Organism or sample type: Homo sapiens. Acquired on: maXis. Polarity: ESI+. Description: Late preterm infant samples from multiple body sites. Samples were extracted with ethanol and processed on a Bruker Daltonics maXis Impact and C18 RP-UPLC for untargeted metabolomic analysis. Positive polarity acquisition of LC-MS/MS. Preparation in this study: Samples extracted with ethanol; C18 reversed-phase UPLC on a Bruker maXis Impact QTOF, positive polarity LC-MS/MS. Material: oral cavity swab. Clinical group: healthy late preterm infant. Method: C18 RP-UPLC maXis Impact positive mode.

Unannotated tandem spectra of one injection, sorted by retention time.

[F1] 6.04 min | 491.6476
105.032 -> 42,
106.036 -> 3,
149.057 -> 61,
150.061 -> 6,
178.999 -> 4,
197.009 -> 7,
215.019 -> 12,
267.049 -> 6,
273.074 -> 3,
285.060 -> 9,
334.091 -> 100,
335.094 -> 13,
345.059 -> 4,
371.075 -> 13,
372.078 -> 3,
389.084 -> 9,
475.099 -> 29,
476.102 -> 8

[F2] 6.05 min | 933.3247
469.040 -> 9,
619.215 -> 100,
620.218 -> 34,
621.216 -> 11,
637.224 -> 11,
638.228 -> 4

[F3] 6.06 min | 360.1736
105.032 -> 32,
106.035 -> 3,
149.057 -> 100,
150.061 -> 10

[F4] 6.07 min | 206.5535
56.964 -> 4,
77.038 -> 19,
95.048 -> 23,
95.082 -> 5,
105.033 -> 100,
106.037 -> 4,
116.998 -> 8,
150.979 -> 16,
160.988 -> 23,
168.991 -> 10,
178.999 -> 37,
197.009 -> 60,
198.012 -> 6

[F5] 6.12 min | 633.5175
97.099 -> 14,
109.100 -> 11,
111.114 -> 18,
149.057 -> 100,
150.061 -> 12,
155.140 -> 17,
161.130 -> 12,
165.125 -> 11,
179.139 -> 13,
245.222 -> 25,
263.231 -> 48,
264.234 -> 11,
279.227 -> 16,
281.242 -> 85,
282.243 -> 15,
299.252 -> 69,
300.256 -> 14,
337.098 -> 44

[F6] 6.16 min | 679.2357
337.098 -> 47,
337.230 -> 2,
338.101 -> 10,
365.128 -> 100,
365.223 -> 3,
366.132 -> 20,
367.133 -> 3,
411.225 -> 3,
677.428 -> 3

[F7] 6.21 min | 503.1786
99.042 -> 3,
105.031 -> 15,
119.083 -> 2,
121.100 -> 2,
129.052 -> 2,
133.097 -> 3,
149.056 -> 100,
150.059 -> 12,
193.082 -> 6,
203.174 -> 4,
282.076 -> 4,
355.207 -> 3,
361.264 -> 18,
362.267 -> 5,
371.182 -> 2,
373.217 -> 5,
387.065 -> 3,
501.315 -> 4

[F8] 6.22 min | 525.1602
93.068 -> 2,
107.084 -> 1,
145.098 -> 1,
149.055 -> 2,
157.080 -> 1,
184.069 -> 10,
185.071 -> 5,
186.073 -> 3,
305.090 -> 1,
333.089 -> 2,
337.268 -> 2,
373.214 -> 1,
385.264 -> 10,
386.268 -> 2,
403.125 -> 1,
523.303 -> 2,
523.349 -> 1,
525.160 -> 100

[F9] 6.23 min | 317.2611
81.068 -> 9,
83.084 -> 5,
95.083 -> 14,
97.099 -> 4,
105.031 -> 41,
107.083 -> 5,
109.098 -> 11,
119.083 -> 3,
121.099 -> 3,
123.114 -> 5,
133.098 -> 6,
135.113 -> 3,
141.124 -> 4,
147.113 -> 5,
149.056 -> 100,
150.060 -> 10,
155.139 -> 4,
161.129 -> 4

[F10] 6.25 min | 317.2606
81.068 -> 3,
83.083 -> 2,
95.083 -> 6,
105.031 -> 41,
106.034 -> 3,
109.098 -> 3,
133.097 -> 2,
149.056 -> 100,
150.059 -> 11

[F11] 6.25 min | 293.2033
81.068 -> 7,
91.052 -> 10,
93.068 -> 8,
95.049 -> 17,
95.085 -> 8,
105.032 -> 10,
105.065 -> 8,
107.084 -> 6,
131.083 -> 9,
137.090 -> 6,
147.113 -> 6,
149.091 -> 14,
151.107 -> 20,
163.110 -> 8,
165.123 -> 12,
179.142 -> 13,
215.019 -> 11,
293.204 -> 100

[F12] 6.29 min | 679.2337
231.027 -> 2,
245.039 -> 4,
335.211 -> 2,
337.096 -> 44,
337.225 -> 11,
338.100 -> 10,
338.235 -> 2,
363.207 -> 2,
365.126 -> 100,
365.216 -> 4,
366.130 -> 23,
367.133 -> 3,
367.198 -> 3,
369.163 -> 5,
387.171 -> 3,
677.430 -> 2

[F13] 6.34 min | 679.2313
335.209 -> 2,
337.095 -> 44,
337.225 -> 2,
338.098 -> 9,
351.110 -> 15,
352.113 -> 4,
365.125 -> 100,
366.129 -> 22,
367.138 -> 3,
677.365 -> 2,
677.426 -> 3

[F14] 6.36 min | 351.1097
79.054 -> 11,
91.053 -> 6,
95.084 -> 9,
105.067 -> 5,
109.063 -> 6,
127.070 -> 5,
149.092 -> 4,
151.107 -> 6,
165.086 -> 11,
165.124 -> 6,
197.004 -> 5,
207.092 -> 4,
215.017 -> 5,
277.210 -> 7,
311.180 -> 5,
329.189 -> 18,
349.192 -> 7,
351.109 -> 100

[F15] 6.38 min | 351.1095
83.048 -> 6,
91.051 -> 7,
95.080 -> 6,
105.032 -> 6,
107.046 -> 5,
109.095 -> 6,
119.082 -> 8,
147.112 -> 8,
149.055 -> 7,
247.076 -> 5,
327.150 -> 6,
329.192 -> 6,
349.188 -> 8,
349.228 -> 5,
351.111 -> 100

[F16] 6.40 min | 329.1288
105.031 -> 31,
119.046 -> 23,
120.050 -> 4,
149.055 -> 100,
150.059 -> 3,
156.135 -> 2,
163.071 -> 29

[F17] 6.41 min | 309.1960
81.031 -> 3,
105.065 -> 2,
123.041 -> 15,
151.108 -> 2,
179.101 -> 6,
193.116 -> 100,
194.119 -> 10

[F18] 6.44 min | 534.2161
105.030 -> 9,
113.055 -> 2,
149.055 -> 100,
150.059 -> 10,
193.080 -> 10,
351.134 -> 3

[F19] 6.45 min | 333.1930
105.030 -> 30,
106.035 -> 4,
149.055 -> 100,
150.059 -> 14,
215.017 -> 4,
331.177 -> 6

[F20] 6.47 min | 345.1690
81.067 -> 3,
105.030 -> 100,
106.034 -> 8,
107.083 -> 3,
119.082 -> 3,
133.100 -> 2,
147.116 -> 2,
163.070 -> 90,
164.074 -> 10,
215.040 -> 3,
233.047 -> 6,
289.108 -> 27,
345.167 -> 43

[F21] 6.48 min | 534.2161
105.031 -> 9,
106.033 -> 2,
113.056 -> 3,
149.055 -> 100,
150.059 -> 11,
193.080 -> 11,
227.124 -> 2,
351.131 -> 3,
531.351 -> 2

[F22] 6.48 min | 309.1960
105.032 -> 9,
107.082 -> 4,
119.081 -> 5,
125.092 -> 4,
131.080 -> 6,
135.076 -> 6,
145.097 -> 8,
149.056 -> 4,
151.108 -> 4,
163.107 -> 4,
165.086 -> 100,
165.123 -> 5,
166.090 -> 12,
179.101 -> 22,
193.117 -> 7,
245.181 -> 6,
247.198 -> 6,
263.192 -> 7

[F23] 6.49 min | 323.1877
109.001 -> 10,
136.995 -> 100,
138.000 -> 3,
155.005 -> 14,
211.064 -> 3,
215.013 -> 2

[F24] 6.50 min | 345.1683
95.048 -> 2,
105.030 -> 100,
106.033 -> 13,
127.109 -> 3,
135.040 -> 2,
141.085 -> 2,
161.129 -> 2,
163.070 -> 95,
164.074 -> 12,
245.060 -> 2,
289.107 -> 5,
345.171 -> 10

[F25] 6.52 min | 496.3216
86.093 -> 4,
95.082 -> 3,
104.103 -> 22,
107.081 -> 2,
109.094 -> 3,
121.093 -> 2,
124.996 -> 8,
137.093 -> 3,
159.116 -> 2,
184.066 -> 100,
185.068 -> 4,
258.101 -> 4,
261.100 -> 3,
313.262 -> 4,
478.319 -> 4,
494.303 -> 3,
494.553 -> 2,
496.319 -> 18

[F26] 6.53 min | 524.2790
81.067 -> 3,
83.083 -> 4,
95.082 -> 5,
97.097 -> 4,
109.096 -> 4,
121.095 -> 3,
125.091 -> 3,
135.111 -> 4,
149.054 -> 3,
149.127 -> 2,
184.067 -> 21,
265.247 -> 4,
339.278 -> 100,
340.281 -> 24,
341.286 -> 4,
352.273 -> 5,
521.279 -> 4,
522.285 -> 3

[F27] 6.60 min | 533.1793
105.029 -> 91,
106.033 -> 8,
163.069 -> 79,
164.073 -> 11,
178.993 -> 4,
197.002 -> 6,
215.013 -> 12,
301.100 -> 4,
341.056 -> 3,
359.067 -> 5,
362.113 -> 82,
363.116 -> 11,
399.094 -> 11,
503.117 -> 100,
504.121 -> 29,
505.122 -> 6,
521.126 -> 11,
531.333 -> 4

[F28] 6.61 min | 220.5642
77.037 -> 15,
95.045 -> 22,
105.030 -> 97,
106.038 -> 9,
116.996 -> 4,
148.979 -> 4,
150.978 -> 46,
160.987 -> 12,
164.956 -> 4,
168.987 -> 22,
178.994 -> 30,
197.004 -> 64,
198.006 -> 6,
200.979 -> 4,
212.978 -> 4,
215.014 -> 100,
216.017 -> 10

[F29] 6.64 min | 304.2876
91.051 -> 100,
92.051 -> 5,
95.083 -> 7,
105.031 -> 5,
147.112 -> 4,
161.090 -> 5,
211.196 -> 18,
212.229 -> 79,
213.232 -> 14,
215.095 -> 8,
304.289 -> 77

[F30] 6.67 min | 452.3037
89.056 -> 22,
101.093 -> 7,
107.067 -> 8,
111.039 -> 13,
145.116 -> 28,
155.064 -> 100,
156.068 -> 10,
157.079 -> 31,
163.127 -> 37,
173.074 -> 15,
217.099 -> 15,
255.147 -> 11,
261.121 -> 7,
273.157 -> 5,
317.183 -> 27,
318.187 -> 5,
449.238 -> 6,
450.235 -> 5

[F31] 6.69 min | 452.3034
89.057 -> 13,
101.091 -> 8,
105.030 -> 7,
107.065 -> 10,
111.039 -> 18,
145.117 -> 23,
149.054 -> 7,
155.064 -> 100,
157.080 -> 28,
163.125 -> 29,
173.073 -> 15,
217.100 -> 12,
255.147 -> 9,
261.122 -> 11,
295.060 -> 9,
317.185 -> 23,
331.140 -> 7,
449.236 -> 6

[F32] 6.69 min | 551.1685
105.029 -> 10,
149.054 -> 100,
150.057 -> 10,
193.079 -> 7

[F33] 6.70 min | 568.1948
105.029 -> 9,
149.054 -> 100,
150.057 -> 11,
193.079 -> 11,
227.167 -> 2,
233.069 -> 3,
381.079 -> 2

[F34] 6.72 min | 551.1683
105.030 -> 14,
149.053 -> 100,
150.057 -> 9,
163.069 -> 8,
193.078 -> 6,
333.082 -> 3,
548.360 -> 4,
549.358 -> 2

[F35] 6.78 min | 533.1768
105.029 -> 85,
106.033 -> 6,
149.053 -> 9,
163.068 -> 100,
164.071 -> 11,
178.994 -> 4,
197.003 -> 8,
215.013 -> 11,
301.096 -> 25,
362.111 -> 66,
363.114 -> 8,
381.084 -> 11,
399.093 -> 46,
400.096 -> 11,
503.114 -> 65,
504.118 -> 21,
521.123 -> 24,
522.126 -> 9

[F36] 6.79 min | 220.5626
77.035 -> 12,
95.044 -> 20,
105.029 -> 100,
106.035 -> 7,
116.997 -> 3,
150.977 -> 29,
151.981 -> 5,
160.981 -> 11,
163.070 -> 4,
168.986 -> 19,
178.993 -> 30,
197.003 -> 62,
198.006 -> 3,
200.977 -> 4,
209.012 -> 3,
212.976 -> 3,
215.013 -> 80,
216.016 -> 6

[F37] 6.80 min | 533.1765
105.029 -> 76,
106.032 -> 6,
149.053 -> 15,
163.068 -> 100,
164.071 -> 9,
197.003 -> 6,
215.013 -> 12,
301.095 -> 28,
319.034 -> 8,
362.110 -> 72,
363.114 -> 9,
381.083 -> 9,
399.092 -> 48,
400.096 -> 11,
503.114 -> 83,
504.117 -> 26,
521.122 -> 21,
522.127 -> 8

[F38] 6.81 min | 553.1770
105.030 -> 2,
106.045 -> 5,
133.079 -> 2,
149.053 -> 4,
150.054 -> 2,
163.066 -> 3,
164.070 -> 1,
227.118 -> 2,
233.069 -> 2,
333.079 -> 25,
334.081 -> 4,
388.288 -> 2,
389.291 -> 1,
431.146 -> 15,
432.148 -> 5,
551.293 -> 1,
551.325 -> 1,
553.178 -> 100

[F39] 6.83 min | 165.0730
77.035 -> 25,
95.045 -> 36,
96.048 -> 5,
105.030 -> 100,
106.032 -> 15

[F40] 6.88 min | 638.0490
89.058 -> 17,
121.062 -> 12,
133.083 -> 32,
144.075 -> 9,
166.086 -> 10,
177.108 -> 23,
247.201 -> 15,
291.226 -> 9,
319.186 -> 12,
337.097 -> 13,
337.197 -> 100,
338.200 -> 20,
355.207 -> 40,
356.211 -> 8,
407.194 -> 8,
451.219 -> 8,
495.242 -> 8,
635.418 -> 7

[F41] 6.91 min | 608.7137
89.060 -> 11,
102.069 -> 3,
121.067 -> 9,
133.087 -> 18,
144.079 -> 7,
147.081 -> 4,
165.092 -> 4,
166.093 -> 3,
177.114 -> 9,
221.139 -> 3,
247.208 -> 9,
291.235 -> 6,
363.177 -> 3,
407.207 -> 7,
451.234 -> 6,
495.258 -> 4,
605.427 -> 100,
606.431 -> 59

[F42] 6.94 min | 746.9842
89.062 -> 50,
102.070 -> 12,
121.067 -> 20,
124.084 -> 16,
131.072 -> 12,
133.088 -> 100,
144.080 -> 23,
147.084 -> 13,
165.094 -> 17,
166.094 -> 23,
177.116 -> 53,
221.143 -> 20,
247.210 -> 61,
291.238 -> 56,
292.242 -> 12,
407.211 -> 15,
451.238 -> 19,
495.265 -> 13

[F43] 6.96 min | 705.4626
89.063 -> 59,
102.072 -> 17,
121.069 -> 35,
124.085 -> 24,
133.090 -> 100,
144.082 -> 27,
165.097 -> 23,
166.096 -> 25,
177.118 -> 55,
247.214 -> 65,
291.242 -> 50,
365.147 -> 18,
407.218 -> 22,
451.245 -> 22,
495.272 -> 17,
702.437 -> 82,
702.940 -> 61,
703.441 -> 27

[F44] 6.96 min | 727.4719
89.063 -> 49,
121.069 -> 26,
133.090 -> 100,
144.082 -> 34,
147.086 -> 18,
165.096 -> 19,
166.096 -> 25,
177.118 -> 57,
221.146 -> 16,
247.214 -> 60,
248.217 -> 14,
291.241 -> 54,
407.219 -> 23,
451.245 -> 25,
495.273 -> 16,
724.451 -> 77,
724.955 -> 63,
725.458 -> 32

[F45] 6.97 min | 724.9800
87.047 -> 12,
89.063 -> 50,
121.068 -> 25,
124.085 -> 16,
133.090 -> 100,
144.082 -> 27,
147.086 -> 17,
165.097 -> 21,
166.096 -> 19,
177.118 -> 54,
188.110 -> 13,
221.145 -> 18,
247.214 -> 69,
248.216 -> 13,
291.241 -> 57,
407.217 -> 20,
451.246 -> 21,
495.272 -> 18

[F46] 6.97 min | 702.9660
87.047 -> 12,
89.063 -> 53,
102.071 -> 13,
121.069 -> 28,
124.085 -> 14,
133.090 -> 100,
144.082 -> 27,
147.085 -> 16,
165.096 -> 20,
166.096 -> 20,
177.118 -> 58,
188.109 -> 15,
221.147 -> 17,
247.214 -> 67,
291.241 -> 51,
407.217 -> 21,
451.243 -> 21,
495.274 -> 14

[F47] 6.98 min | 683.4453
89.064 -> 10,
121.069 -> 5,
124.086 -> 2,
133.091 -> 15,
144.083 -> 4,
147.086 -> 3,
165.098 -> 3,
166.097 -> 3,
177.119 -> 8,
247.215 -> 11,
291.243 -> 6,
407.220 -> 3,
451.248 -> 4,
495.275 -> 3,
680.427 -> 14,
680.929 -> 11,
681.431 -> 5,
683.436 -> 100

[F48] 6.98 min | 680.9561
89.064 -> 54,
121.069 -> 36,
124.086 -> 18,
133.091 -> 100,
144.083 -> 25,
147.086 -> 20,
165.097 -> 21,
166.097 -> 24,
177.119 -> 58,
188.111 -> 14,
221.148 -> 16,
247.215 -> 65,
291.243 -> 47,
337.117 -> 22,
365.150 -> 44,
407.219 -> 21,
451.247 -> 24,
495.274 -> 18

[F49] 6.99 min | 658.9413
85.105 -> 12,
89.063 -> 55,
102.072 -> 16,
121.070 -> 37,
124.086 -> 18,
133.091 -> 100,
144.084 -> 27,
147.087 -> 18,
165.097 -> 18,
166.096 -> 23,
177.119 -> 46,
221.147 -> 14,
247.215 -> 69,
248.219 -> 13,
291.243 -> 41,
407.218 -> 20,
451.247 -> 24,
495.273 -> 16

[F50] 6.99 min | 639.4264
89.064 -> 53,
102.072 -> 15,
121.069 -> 36,
124.085 -> 16,
133.091 -> 79,
144.083 -> 18,
147.086 -> 15,
165.098 -> 19,
166.097 -> 20,
177.119 -> 38,
247.215 -> 55,
291.243 -> 30,
407.220 -> 19,
451.246 -> 21,
495.277 -> 13,
636.399 -> 100,
636.901 -> 71,
637.399 -> 34

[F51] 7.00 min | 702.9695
89.064 -> 64,
121.070 -> 27,
133.091 -> 100,
144.083 -> 32,
147.087 -> 20,
149.101 -> 12,
165.097 -> 21,
166.097 -> 25,
177.119 -> 60,
188.111 -> 16,
221.148 -> 14,
247.215 -> 64,
291.244 -> 44,
292.244 -> 13,
365.150 -> 15,
407.220 -> 18,
451.248 -> 23,
495.273 -> 16

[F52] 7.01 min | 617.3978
89.063 -> 6,
121.069 -> 5,
133.091 -> 11,
144.082 -> 4,
147.086 -> 2,
165.097 -> 3,
166.096 -> 3,
177.119 -> 6,
247.215 -> 7,
291.243 -> 4,
319.236 -> 4,
407.220 -> 3,
451.246 -> 3,
495.273 -> 2,
614.384 -> 17,
614.884 -> 11,
615.386 -> 6,
617.392 -> 100

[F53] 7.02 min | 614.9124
89.063 -> 73,
121.069 -> 40,
133.091 -> 100,
144.082 -> 27,
147.086 -> 25,
149.102 -> 14,
165.097 -> 23,
166.096 -> 27,
177.118 -> 51,
221.147 -> 15,
247.215 -> 73,
248.218 -> 14,
291.243 -> 40,
319.235 -> 79,
320.241 -> 17,
407.218 -> 23,
451.244 -> 24,
495.272 -> 18

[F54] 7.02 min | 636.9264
89.063 -> 60,
102.072 -> 21,
121.068 -> 51,
133.091 -> 100,
144.082 -> 37,
149.102 -> 19,
165.097 -> 20,
166.097 -> 26,
177.118 -> 53,
247.215 -> 64,
291.243 -> 48,
337.117 -> 96,
338.119 -> 43,
341.279 -> 26,
407.219 -> 25,
451.246 -> 29,
633.440 -> 58,
634.443 -> 37

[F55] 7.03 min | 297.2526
67.057 -> 6,
79.057 -> 7,
81.073 -> 25,
83.088 -> 6,
93.073 -> 11,
95.089 -> 39,
107.089 -> 13,
109.105 -> 21,
121.106 -> 8,
123.121 -> 5,
127.116 -> 6,
135.121 -> 13,
137.137 -> 5,
153.133 -> 5,
155.149 -> 26,
169.128 -> 100,
170.132 -> 10,
279.241 -> 6

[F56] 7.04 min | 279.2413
67.057 -> 22,
79.057 -> 15,
81.074 -> 35,
83.089 -> 8,
91.057 -> 9,
93.072 -> 17,
95.089 -> 41,
105.073 -> 7,
107.090 -> 18,
109.105 -> 33,
119.090 -> 8,
123.121 -> 10,
131.091 -> 7,
135.121 -> 11,
149.028 -> 18,
149.138 -> 11,
169.128 -> 100,
279.241 -> 8

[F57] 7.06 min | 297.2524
67.058 -> 9,
79.057 -> 11,
81.073 -> 38,
93.073 -> 22,
95.089 -> 59,
107.089 -> 10,
109.105 -> 30,
121.105 -> 16,
123.121 -> 8,
127.116 -> 8,
135.121 -> 15,
155.149 -> 26,
169.128 -> 100,
169.165 -> 28,
170.130 -> 8,
183.145 -> 69,
251.246 -> 14,
279.240 -> 7

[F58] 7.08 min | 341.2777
105.037 -> 51,
106.040 -> 2,
109.107 -> 2,
163.081 -> 47,
164.083 -> 4,
251.089 -> 2,
264.281 -> 2,
339.123 -> 1,
339.227 -> 3,
341.278 -> 100

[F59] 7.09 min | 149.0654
77.042 -> 27,
95.053 -> 39,
105.039 -> 100,
106.041 -> 9,
149.066 -> 15

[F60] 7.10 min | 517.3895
85.105 -> 1,
89.063 -> 1,
121.069 -> 1,
133.091 -> 1,
177.119 -> 1,
515.336 -> 2,
515.379 -> 1,
517.390 -> 100

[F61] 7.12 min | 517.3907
89.064 -> 2,
102.072 -> 1,
121.071 -> 1,
133.092 -> 2,
177.120 -> 1,
221.147 -> 1,
515.342 -> 2,
515.382 -> 1,
517.392 -> 100

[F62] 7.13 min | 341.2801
95.054 -> 1,
95.090 -> 1,
105.038 -> 57,
105.074 -> 1,
106.042 -> 2,
109.107 -> 2,
163.083 -> 52,
164.085 -> 2,
233.081 -> 2,
251.090 -> 2,
277.107 -> 1,
318.220 -> 1,
339.242 -> 3,
341.281 -> 100

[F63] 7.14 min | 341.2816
77.043 -> 2,
95.092 -> 2,
105.039 -> 78,
106.041 -> 2,
133.107 -> 2,
135.120 -> 2,
163.035 -> 3,
163.082 -> 76,
164.087 -> 4,
181.047 -> 3,
251.092 -> 4,
277.110 -> 2,
339.247 -> 3,
341.282 -> 100

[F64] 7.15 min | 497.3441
80.060 -> 2,
85.106 -> 2,
87.048 -> 3,
89.064 -> 10,
133.091 -> 17,
144.084 -> 3,
177.120 -> 7,
241.226 -> 15,
251.096 -> 3,
277.108 -> 3,
333.201 -> 2,
433.211 -> 4,
472.319 -> 3,
477.321 -> 2,
494.333 -> 23,
494.835 -> 16,
495.332 -> 7,
497.343 -> 100

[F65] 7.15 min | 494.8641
71.090 -> 10,
73.033 -> 10,
85.105 -> 21,
89.064 -> 81,
102.072 -> 24,
117.097 -> 10,
124.086 -> 9,
131.077 -> 11,
133.092 -> 100,
144.083 -> 16,
166.099 -> 10,
177.120 -> 42,
241.227 -> 91,
242.230 -> 15,
251.089 -> 12,
289.179 -> 11,
333.204 -> 13,
375.215 -> 9

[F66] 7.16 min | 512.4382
71.088 -> 12,
85.106 -> 17,
89.064 -> 60,
97.107 -> 7,
113.137 -> 7,
133.092 -> 100,
155.108 -> 7,
177.121 -> 26,
221.148 -> 6,
257.262 -> 6,
275.118 -> 6,
277.109 -> 7,
327.217 -> 16,
375.211 -> 6,
495.417 -> 8,
509.360 -> 34,
509.989 -> 9,
510.354 -> 7

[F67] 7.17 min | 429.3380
73.031 -> 1,
89.065 -> 3,
95.090 -> 1,
121.108 -> 1,
133.093 -> 2,
135.123 -> 1,
145.111 -> 1,
201.173 -> 1,
207.061 -> 1,
251.093 -> 2,
277.108 -> 2,
321.135 -> 1,
324.345 -> 1,
369.192 -> 1,
406.275 -> 1,
427.285 -> 1,
427.368 -> 1,
429.338 -> 100

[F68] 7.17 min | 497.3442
85.105 -> 3,
89.064 -> 11,
102.072 -> 2,
124.088 -> 2,
133.092 -> 13,
144.086 -> 3,
177.120 -> 6,
241.229 -> 8,
242.230 -> 3,
251.095 -> 3,
277.110 -> 2,
433.216 -> 2,
472.826 -> 2,
494.334 -> 29,
494.835 -> 26,
495.340 -> 10,
495.834 -> 2,
497.343 -> 100

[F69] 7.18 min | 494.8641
85.107 -> 23,
87.049 -> 12,
89.064 -> 76,
124.088 -> 17,
133.091 -> 100,
134.095 -> 10,
144.085 -> 19,
166.100 -> 11,
177.120 -> 61,
221.150 -> 15,
233.080 -> 11,
241.229 -> 74,
242.231 -> 13,
251.092 -> 16,
277.110 -> 22,
333.203 -> 12,
375.218 -> 11,
377.228 -> 9

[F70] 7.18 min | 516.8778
71.090 -> 14,
85.105 -> 12,
87.048 -> 10,
89.064 -> 73,
102.071 -> 14,
124.088 -> 14,
133.093 -> 100,
144.084 -> 13,
166.096 -> 10,
175.105 -> 10,
177.121 -> 46,
221.149 -> 13,
227.138 -> 12,
245.152 -> 9,
277.109 -> 13,
289.176 -> 12,
331.190 -> 9,
515.335 -> 15

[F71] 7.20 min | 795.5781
89.064 -> 1,
133.092 -> 1,
177.121 -> 1,
792.628 -> 1,
793.563 -> 3,
795.578 -> 100

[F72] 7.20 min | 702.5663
85.105 -> 11,
87.047 -> 5,
89.064 -> 45,
113.137 -> 7,
117.096 -> 6,
127.154 -> 6,
133.092 -> 100,
134.095 -> 5,
177.120 -> 49,
221.148 -> 17,
265.177 -> 8,
271.278 -> 5,
315.304 -> 7,
503.328 -> 12,
685.540 -> 27,
686.543 -> 11,
700.547 -> 6,
702.566 -> 45

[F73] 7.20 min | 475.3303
85.106 -> 4,
87.049 -> 2,
89.064 -> 15,
124.087 -> 3,
133.092 -> 15,
177.121 -> 8,
207.062 -> 2,
233.082 -> 3,
251.091 -> 5,
277.107 -> 4,
449.185 -> 3,
450.298 -> 2,
450.808 -> 4,
472.320 -> 52,
472.819 -> 39,
473.366 -> 77,
473.826 -> 2,
475.328 -> 100

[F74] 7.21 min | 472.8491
85.105 -> 19,
89.064 -> 60,
102.071 -> 12,
124.085 -> 14,
133.092 -> 100,
144.085 -> 17,
177.119 -> 35,
207.063 -> 11,
221.053 -> 13,
233.077 -> 10,
251.089 -> 22,
277.109 -> 14,
289.176 -> 12,
321.133 -> 13,
333.205 -> 14,
371.227 -> 10,
450.304 -> 16,
471.311 -> 11
